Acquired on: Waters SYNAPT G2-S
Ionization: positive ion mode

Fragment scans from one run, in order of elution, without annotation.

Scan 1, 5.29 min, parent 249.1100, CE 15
149.9100; 999 / 149.9055; 832 / 150.9155; 647 / 167.9184; 615 / 150.9057; 578 / 167.0055; 465 / 132.9031; 371 / 167.9136; 326 / 132.9079; 305 / 201.0211; 293 / 185.9282; 273 / 227.8573; 273 / 153.0680; 253 / 145.0917; 243

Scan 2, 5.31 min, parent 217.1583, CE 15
136.9360; 999 / 203.1410; 765 / 202.0768; 745 / 119.0621; 705 / 136.9319; 510 / 111.0789; 423 / 189.0682; 403 / 189.0456; 383 / 199.1496; 302

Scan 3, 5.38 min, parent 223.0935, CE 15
148.0624; 999 / 149.9073; 999 / 124.0919; 726 / 129.0660; 693 / 167.9161; 666 / 142.9998; 484 / 191.0480; 454

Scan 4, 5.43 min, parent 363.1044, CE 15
277.0716; 999 / 147.1520; 743 / 246.8343; 439 / 190.0890; 426 / 111.9421; 390 / 159.1194; 390 / 259.8364; 378 / 135.9823; 329 / 138.0659; 329 / 147.9841; 329 / 151.0742; 329 / 130.9788; 317 / 144.0930; 317 / 246.0374; 317

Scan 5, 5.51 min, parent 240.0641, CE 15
180.9848; 999 / 117.0575; 729 / 157.9888; 670 / 140.9170; 552 / 131.0836; 435 / 159.1193; 388 / 124.1110; 317 / 187.1102; 306 / 139.0727; 270 / 186.0356; 235 / 181.0881; 223 / 214.0632; 212 / 132.9591; 188 / 169.1227; 188

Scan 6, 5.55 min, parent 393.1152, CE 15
217.0820; 999 / 393.1120; 764 / 267.0515; 662 / 318.3193; 607 / 314.1896; 576 / 214.9865; 567 / 108.8456; 457 / 338.9790; 457 / 174.1210; 433 / 209.0266; 402 / 298.7548; 402 / 374.2527; 355 / 385.0766; 339 / 123.0061; 331

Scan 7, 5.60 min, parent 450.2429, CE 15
450.2402; 999 / 361.1975; 131 / 126.9558; 113 / 387.9657; 111 / 184.0185; 98 / 370.6709; 90 / 131.9574; 85 / 307.8361; 85 / 265.0724; 80 / 165.8511; 78 / 400.9842; 78 / 335.2770; 75 / 178.1995; 73 / 208.9980; 72

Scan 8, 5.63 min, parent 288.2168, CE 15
184.9878; 999 / 121.0309; 923 / 210.8823; 923 / 166.9322; 886 / 223.8732; 735 / 225.0454; 698 / 184.9532; 622 / 153.0731; 603 / 149.1435; 547 / 249.0430; 528 / 104.9310; 502 / 260.8547; 452 / 156.0901; 431 / 218.0378; 415

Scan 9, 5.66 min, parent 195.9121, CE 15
113.9649; 999 / 166.0659; 638 / 167.0724; 638 / 185.0232; 611 / 135.9187; 583 / 167.0894; 583 / 176.0614; 552 / 100.0766; 488 / 138.8910; 472 / 113.9427; 416

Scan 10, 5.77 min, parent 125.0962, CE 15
119.4580; 999

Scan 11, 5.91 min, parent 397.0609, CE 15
262.0093; 999 / 230.0365; 434 / 316.0322; 314 / 263.0094; 246 / 107.0505; 231 / 355.3029; 217 / 315.0443; 215 / 224.0759; 207 / 291.9974; 198 / 360.0789; 198 / 109.0636; 188 / 181.0994; 169 / 359.8693; 164 / 193.8378; 154

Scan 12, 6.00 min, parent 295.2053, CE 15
220.0833; 999 / 217.1615; 704 / 171.1509; 639 / 130.0468; 573 / 119.0891; 557 / 150.9367; 540 / 236.9977; 540 / 239.0434; 508 / 185.0600; 459 / 205.9664; 459 / 215.0189; 442 / 282.1148; 426 / 121.0738; 393 / 205.1705; 393

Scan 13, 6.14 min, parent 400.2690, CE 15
145.0634; 999 / 168.1003; 479 / 285.1204; 444 / 229.1557; 352 / 276.0813; 310 / 193.1053; 275 / 111.0274; 260 / 135.0798; 260 / 260.0178; 260 / 195.1698; 253 / 270.1282; 253 / 341.1319; 253 / 204.1486; 246 / 369.1727; 239

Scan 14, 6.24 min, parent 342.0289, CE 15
211.1231; 999 / 167.0828; 708 / 135.0436; 603 / 180.1037; 531 / 198.1349; 458 / 137.0797; 448 / 227.1542; 437 / 160.1438; 427 / 270.0483; 427 / 181.1259; 406 / 252.0646; 385 / 285.1589; 375 / 262.0454; 343 / 198.1195; 343

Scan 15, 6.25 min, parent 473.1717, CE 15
230.0370; 999 / 232.0352; 655 / 231.0439; 623 / 233.0408; 511 / 268.0086; 166 / 180.1023; 131 / 232.0491; 83 / 296.0042; 82 / 298.1397; 67 / 460.2544; 64 / 266.0112; 61 / 167.0392; 56 / 297.1379; 54 / 234.0406; 40

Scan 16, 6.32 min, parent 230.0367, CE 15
230.0365; 999 / 167.0728; 662 / 166.0656; 468 / 195.0679; 347 / 139.0549; 299 / 140.0494; 198 / 168.0764; 91 / 202.0406; 53 / 115.0536; 43 / 177.0575; 35 / 140.0589; 31 / 223.1216; 31 / 212.0249; 25 / 196.0722; 24

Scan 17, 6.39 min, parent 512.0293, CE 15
335.9989; 999 / 512.0285; 798 / 335.9928; 362 / 337.9916; 191 / 337.0016; 164 / 335.0067; 107 / 338.0011; 79 / 494.0120; 72 / 495.0229; 71 / 230.0384; 70 / 231.0410; 53 / 317.9891; 52 / 494.0283; 51 / 217.0318; 46

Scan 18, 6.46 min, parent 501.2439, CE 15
501.2413; 999 / 326.0136; 882 / 230.0358; 777 / 231.0396; 370 / 306.0349; 350 / 231.0445; 349 / 324.0165; 313 / 262.0438; 245 / 260.0435; 208 / 261.0490; 171 / 261.0592; 164 / 263.0479; 153 / 246.0301; 147 / 243.0723; 141

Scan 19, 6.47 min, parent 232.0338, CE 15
232.0336; 999 / 230.0366; 455 / 167.0727; 404 / 195.0683; 273 / 166.0657; 216 / 139.0546; 123 / 168.0771; 93 / 140.0504; 90 / 196.0714; 87 / 194.0605; 28 / 204.0379; 20 / 140.0596; 16 / 141.0524; 14 / 202.0408; 13

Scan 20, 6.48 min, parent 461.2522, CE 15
209.1316; 999 / 179.0869; 516 / 194.1111; 266 / 267.1789; 261 / 132.0892; 212 / 149.1313; 209 / 199.1453; 208 / 210.1365; 206 / 400.1775; 206 / 287.1599; 193 / 171.1157; 193 / 153.0198; 187 / 251.1816; 177 / 287.0949; 164

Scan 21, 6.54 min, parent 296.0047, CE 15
224.0708; 999 / 232.0354; 992 / 230.0369; 758 / 196.0754; 643 / 296.0044; 403 / 167.0719; 389 / 261.0375; 358 / 231.0400; 356 / 225.0749; 324 / 195.0679; 310 / 259.0385; 216 / 197.0799; 183 / 173.9683; 153 / 233.0417; 145

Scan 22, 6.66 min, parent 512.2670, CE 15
150.9899; 999 / 340.0921; 779 / 321.8152; 602 / 144.0910; 500 / 133.1045; 383 / 415.3062; 362 / 135.1170; 331 / 211.1500; 290 / 339.2675; 285 / 119.0877; 275 / 299.0546; 275 / 337.2676; 275 / 240.1853; 238 / 414.2993; 237

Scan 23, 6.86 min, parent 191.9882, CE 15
151.0556; 999 / 110.9995; 429 / 152.0557; 254 / 150.0466; 219 / 112.0035; 192 / 177.0676; 150 / 182.1068; 124 / 139.0530; 119 / 132.9035; 117 / 165.0562; 112 / 105.0669; 94 / 140.0507; 91 / 176.0657; 86 / 168.0799; 84

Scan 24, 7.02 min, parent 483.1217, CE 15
255.2122; 999 / 256.2140; 405 / 255.0194; 178 / 273.2233; 178 / 307.1838; 152 / 308.2315; 135 / 307.1923; 128 / 159.1133; 120 / 215.1791; 117 / 311.2194; 105 / 425.2043; 103 / 185.1317; 101 / 377.9903; 101 / 274.2205; 98

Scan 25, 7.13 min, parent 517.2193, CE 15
517.2186; 999 / 345.9673; 496 / 142.9391; 437 / 292.7393; 371 / 324.2880; 292 / 347.8862; 164 / 444.1740; 114 / 142.9440; 105 / 344.1913; 90 / 307.2659; 85 / 151.1479; 76 / 381.1277; 74 / 343.1878; 72 / 345.2494; 72

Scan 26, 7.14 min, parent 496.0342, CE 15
397.2692; 999 / 496.0386; 491 / 144.0917; 439 / 494.2756; 341 / 358.1642; 306 / 321.2066; 254 / 215.0418; 248 / 266.1975; 248 / 323.2545; 243 / 320.1926; 208 / 222.0560; 196 / 489.1920; 196 / 274.1869; 191 / 329.1660; 185

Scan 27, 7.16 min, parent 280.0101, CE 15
214.0416; 999 / 216.0397; 955 / 217.0456; 440 / 173.0498; 421 / 201.0457; 308 / 165.0940; 298 / 105.0703; 284 / 180.0819; 265 / 215.0442; 223 / 118.0670; 223 / 173.9708; 213 / 152.0614; 208 / 243.0332; 204 / 215.0500; 198

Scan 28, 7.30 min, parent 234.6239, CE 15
115.0957; 999 / 165.0703; 902 / 106.0668; 709 / 142.0591; 709 / 176.1085; 693 / 139.0534; 516 / 150.9182; 500 / 165.0921; 483 / 139.0767; 387 / 194.9911; 370 / 189.1642; 338 / 138.1254; 322 / 130.0807; 306 / 133.9127; 306

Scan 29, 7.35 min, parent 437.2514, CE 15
325.8295; 999 / 381.2090; 836 / 285.9627; 708 / 238.9092; 690 / 233.1163; 654 / 212.8438; 581 / 247.0575; 563 / 119.0867; 541 / 218.8910; 527 / 412.1124; 527 / 359.2254; 509 / 114.9838; 490 / 163.0039; 454 / 194.0963; 418

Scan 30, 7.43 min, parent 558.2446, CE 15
438.2927; 999 / 309.3075; 960 / 368.9631; 589 / 151.0635; 546 / 333.2051; 538 / 364.0345; 410 / 216.0314; 384 / 370.1953; 371 / 280.0078; 359 / 381.1750; 359 / 403.2514; 359 / 524.9095; 346 / 173.9708; 333 / 462.2814; 333
